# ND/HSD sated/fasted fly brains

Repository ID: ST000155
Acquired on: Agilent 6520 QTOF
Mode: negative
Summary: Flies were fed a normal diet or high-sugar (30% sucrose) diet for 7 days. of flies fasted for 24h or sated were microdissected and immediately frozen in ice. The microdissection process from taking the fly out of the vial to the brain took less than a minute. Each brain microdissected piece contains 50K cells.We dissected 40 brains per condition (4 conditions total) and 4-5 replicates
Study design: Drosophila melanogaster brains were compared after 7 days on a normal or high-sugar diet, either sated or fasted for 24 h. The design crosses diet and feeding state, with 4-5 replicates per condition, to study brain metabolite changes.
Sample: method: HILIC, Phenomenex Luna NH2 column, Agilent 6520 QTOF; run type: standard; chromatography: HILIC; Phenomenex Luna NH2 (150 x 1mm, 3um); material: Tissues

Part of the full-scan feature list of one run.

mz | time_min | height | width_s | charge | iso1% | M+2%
444.910 | 21.94 | 7.2e2 | 6 | - | - | -
270.928 | 21.94 | 7.0e2 | 7 | - | - | -
252.923 | 21.94 | 6.4e2 | 32 | - | - | -
492.793 | 21.94 | 5.3e2 | 6 | - | - | -
260.919 | 21.95 | 1.1e3 | 5 | - | - | -
458.833 | 21.95 | 8.4e2 | 8 | - | - | -
497.890 | 21.95 | 5.6e2 | 6 | - | - | -
371.968 | 21.95 | 5.3e2 | 8 | - | - | -
325.947 | 21.95 | 5.1e2 | 7 | - | - | -
700.799 | 21.95 | 5.1e2 | 23 | - | - | -
553.815 | 21.97 | 7.1e2 | 14 | - | - | -
212.912 | 22.00 | 1.0e3 | 9 | - | - | -
554.813 | 22.00 | 6.7e2 | 29 | - | - | -
640.783 | 22.02 | 5.4e2 | 30 | - | - | -
137.937 | 22.04 | 1.2e3 | 92 | - | - | -
399.863 | 22.04 | 7.6e2 | 28 | - | - | -
174.058 | 22.04 | 6.7e2 | 22 | - | - | -
216.919 | 22.04 | 5.7e2 | 8 | - | - | -
255.233 | 22.05 | 1.0e3 | 53 | - | - | -
435.086 | 22.05 | 5.4e2 | 15 | - | - | -
612.787 | 22.07 | 1.0e3 | 20 | - | - | -
343.994 | 22.07 | 8.4e2 | 11 | - | - | -
301.010 | 22.07 | 8.2e2 | 8 | - | - | -
374.854 | 22.07 | 6.9e2 | 30 | - | - | -
208.066 | 22.07 | 6.7e2 | 7 | - | - | -
339.896 | 22.07 | 5.9e2 | 18 | - | - | -
519.847 | 22.09 | 1.1e3 | 38 | - | - | -
275.017 | 22.09 | 9.2e2 | 42 | - | - | -
344.000 | 22.09 | 8.0e2 | 13 | - | - | -
141.016 | 22.09 | 7.9e2 | 37 | - | - | -
416.875 | 22.09 | 7.9e2 | 12 | - | - | -
595.785 | 22.09 | 7.5e2 | 14 | - | - | -
983.994 | 22.09 | 7.2e2 | 5 | - | - | -
560.803 | 22.09 | 6.6e2 | 13 | - | - | -
494.936 | 22.09 | 5.5e2 | 40 | - | - | -
759.770 | 22.09 | 5.1e2 | 24 | - | - | -
477.840 | 22.10 | 7.6e2 | 33 | - | - | -
559.814 | 22.10 | 5.6e2 | 10 | - | - | -
294.988 | 22.10 | 5.3e2 | 8 | - | - | -
502.834 | 22.10 | 5.2e2 | 20 | - | - | -
517.852 | 22.12 | 1.1e3 | 74 | - | - | -
235.919 | 22.12 | 8.0e2 | 7 | - | - | -
233.039 | 22.12 | 7.4e2 | 8 | - | - | -
275.881 | 22.12 | 6.8e2 | 46 | - | - | -
550.766 | 22.12 | 6.3e2 | 14 | - | - | -
176.930 | 22.14 | 1.2e3 | 13 | - | - | -
260.917 | 22.14 | 1.1e3 | 13 | - | - | -
254.907 | 22.14 | 1.1e3 | 16 | - | - | -
314.901 | 22.14 | 7.9e2 | 12 | - | - | -
176.980 | 22.14 | 6.6e2 | 13 | - | - | -
330.847 | 22.14 | 6.1e2 | 34 | - | - | -
496.896 | 22.15 | 1.1e3 | 12 | - | - | -
196.911 | 22.15 | 9.1e2 | 11 | - | - | -
501.838 | 22.15 | 6.5e2 | 42 | - | - | -
639.779 | 22.15 | 6.5e2 | 33 | - | - | -
622.816 | 22.15 | 5.6e2 | 10 | - | - | -
208.070 | 22.17 | 5.5e2 | 11 | - | - | -
984.004 | 22.19 | 6.7e2 | 8 | - | - | -
460.869 | 22.20 | 6.2e2 | 13 | - | - | -
504.878 | 22.20 | 6.2e2 | 12 | - | - | -
382.896 | 22.22 | 9.6e2 | 13 | - | - | -
557.862 | 22.22 | 7.5e2 | 13 | - | - | -
760.767 | 22.22 | 6.7e2 | 46 | - | - | -
246.952 | 22.24 | 8.1e2 | 8 | - | - | -
235.915 | 22.24 | 6.8e2 | 8 | - | - | -
276.878 | 22.24 | 5.6e2 | 18 | - | - | -
198.952 | 22.24 | 5.2e2 | 8 | - | - | -
334.958 | 22.25 | 9.0e2 | 8 | - | - | -
556.853 | 22.25 | 7.4e2 | 16 | - | - | -
255.235 | 22.25 | 7.3e2 | 25 | - | - | -
497.897 | 22.25 | 6.8e2 | 19 | - | - | -
171.139 | 22.25 | 5.7e2 | 12 | - | - | -
461.874 | 22.25 | 5.6e2 | 17 | - | - | -
426.904 | 22.27 | 9.5e2 | 11 | - | - | -
556.861 | 22.27 | 8.0e2 | 16 | - | - | -
427.910 | 22.27 | 6.4e2 | 11 | - | - | -
354.853 | 22.29 | 8.7e2 | 23 | - | - | -
330.908 | 22.29 | 8.4e2 | 16 | - | - | -
236.914 | 22.29 | 7.3e2 | 18 | - | - | -
612.791 | 22.29 | 5.7e2 | 5 | - | - | -
260.921 | 22.32 | 1.1e3 | 10 | - | - | -
212.913 | 22.32 | 1.0e3 | 31 | - | - | -
235.920 | 22.32 | 5.3e2 | 5 | - | - | -
59.015 | 22.34 | 7.2e2 | 74 | - | - | -
294.988 | 22.34 | 6.5e2 | 10 | - | - | -
98.953 | 22.35 | 1.2e3 | 53 | - | - | -
259.921 | 22.37 | 1.3e3 | 24 | - | - | -
807.989 | 22.39 | 5.2e2 | 21 | - | - | -
580.812 | 22.40 | 9.5e2 | 43 | - | - | -
330.912 | 22.40 | 8.8e2 | 6 | - | - | -
499.844 | 22.40 | 8.4e2 | 41 | - | - | -
838.743 | 22.40 | 5.7e2 | 63 | - | - | -
492.807 | 22.40 | 5.5e2 | 16 | - | - | -
431.836 | 22.40 | 5.5e2 | 14 | - | - | -
364.888 | 22.42 | 1.1e3 | 43 | - | - | -
314.892 | 22.42 | 8.7e2 | 7 | - | - | -
416.874 | 22.42 | 8.1e2 | 21 | - | - | -
372.862 | 22.44 | 8.5e2 | 10 | - | - | -
248.871 | 22.44 | 5.7e2 | 14 | - | - | -
374.856 | 22.45 | 1.0e3 | 22 | - | - | -
